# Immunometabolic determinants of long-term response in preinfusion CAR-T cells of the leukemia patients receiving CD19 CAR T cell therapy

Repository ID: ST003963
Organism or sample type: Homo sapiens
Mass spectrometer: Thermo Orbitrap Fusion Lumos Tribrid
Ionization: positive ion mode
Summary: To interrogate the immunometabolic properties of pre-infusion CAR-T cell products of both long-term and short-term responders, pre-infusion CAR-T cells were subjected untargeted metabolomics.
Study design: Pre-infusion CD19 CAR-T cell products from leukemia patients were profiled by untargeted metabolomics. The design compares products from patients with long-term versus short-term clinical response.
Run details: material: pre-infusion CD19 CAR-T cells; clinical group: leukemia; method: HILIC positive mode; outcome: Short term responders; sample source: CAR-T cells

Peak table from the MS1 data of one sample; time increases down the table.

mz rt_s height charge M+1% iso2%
281.0545 410 8.9e4 - - -
479.2169 410 8.6e4 - - -
307.1861 410 8.4e4 - - -
79.1247 410 5.3e5 - - -
170.0811 410 3.8e5 - - -
182.0813 410 3.8e5 1 17 -
127.1334 410 2.3e5 - - -
72.0807 410 2.1e5 - - -
83.0682 410 2.0e5 - - -
81.1279 410 1.2e5 - - -
360.1273 410 1.2e5 - - -
136.0756 410 1.1e5 - - -
226.0451 410 9.4e4 - - -
177.0135 410 9.2e4 - - -
247.0939 410 8.6e4 - - -
152.0706 411 1.7e5 - - -
386.1242 411 1.5e5 1 26 -
317.0334 411 1.4e5 - - -
337.1427 411 1.2e5 - - -
154.0443 411 1.2e5 - - -
123.0998 411 1.0e5 - - -
156.1131 411 8.6e4 - - -
130.1590 411 8.6e5 - - -
214.0450 411 2.4e5 - - -
205.0682 411 1.8e5 - - -
123.0804 411 1.4e5 - - -
111.0916 411 1.2e5 - - -
72.0443 411 9.0e4 - - -
97.0760 412 4.3e5 - - -
210.0736 412 2.2e5 - - -
70.0651 412 1.9e5 - - -
288.0875 412 1.4e5 - - -
142.9481 412 1.0e5 - - -
225.2075 412 3.0e5 - - -
379.0523 412 2.4e5 - - -
185.9599 412 2.0e5 - - -
357.0702 412 2.0e5 - - -
452.0809 412 1.7e5 - - -
335.0885 412 9.4e4 - - -
363.0429 412 8.9e4 - - -
266.1728 412 8.7e4 - - -
317.9610 412 8.4e4 - - -
139.1229 412 8.1e4 - - -
115.0865 413 6.5e5 - - -
148.0039 413 4.9e5 - - -
87.0916 413 4.4e5 - - -
316.9826 413 4.4e5 - - -
203.2198 413 1.7e5 - - -
227.9446 413 1.3e5 - - -
254.9634 413 1.3e5 - - -
128.0176 413 1.1e5 - - -
295.0009 413 1.0e5 - - -
120.0807 413 8.7e4 - - -
399.2142 414 1.2e5 - - -
271.9731 414 9.3e5 - - -
202.9692 414 6.1e5 - - -
128.9535 414 5.8e5 - - -
226.9880 414 5.8e5 - - -
262.9817 414 3.3e5 - - -
662.1188 415 8.9e5 - - -
366.9753 415 8.5e5 - - -
497.9985 415 7.9e5 - - -
292.9600 415 7.7e5 - - -
488.0468 415 7.3e5 - - -
448.9784 415 7.2e5 - - -
570.0502 415 5.8e5 - - -
374.9629 415 4.7e5 - - -
789.9919 416 7.9e5 - - -
80.9478 416 7.6e5 - - -
93.6704 417 5.7e5 - - -
108.2524 418 8.5e5 - - -
93.6685 418 8.5e5 - - -
284.9932 418 7.6e5 - - -
120.9872 418 6.4e5 - - -
149.2520 418 5.3e5 - - -
574.9644 418 5.0e5 - - -
267.8859 418 4.5e5 - - -
87.7512 418 7.2e5 - - -
556.9956 418 6.7e5 - - -
133.9824 418 6.7e5 - - -
200.0618 418 5.4e5 - - -
106.9965 419 9.1e5 - - -
128.7537 419 7.0e5 - - -
128.7510 419 8.8e5 - - -
84.5587 419 8.1e5 - - -
268.3936 419 6.5e5 - - -
201.0694 419 6.5e5 - - -
747.0008 420 5.8e5 - - -
149.2548 420 4.5e5 - - -
172.9797 420 7.8e5 - - -
297.9889 422 8.5e5 - - -
789.9921 422 5.7e5 - - -
584.9838 423 7.3e5 - - -
267.8866 423 3.6e5 - - -
748.9899 423 7.7e5 - - -
305.0842 423 2.9e5 - - -
104.9973 425 5.6e5 - - -
526.9883 425 4.4e5 - - -
620.9721 425 2.9e5 - - -
716.9661 425 2.2e5 - - -
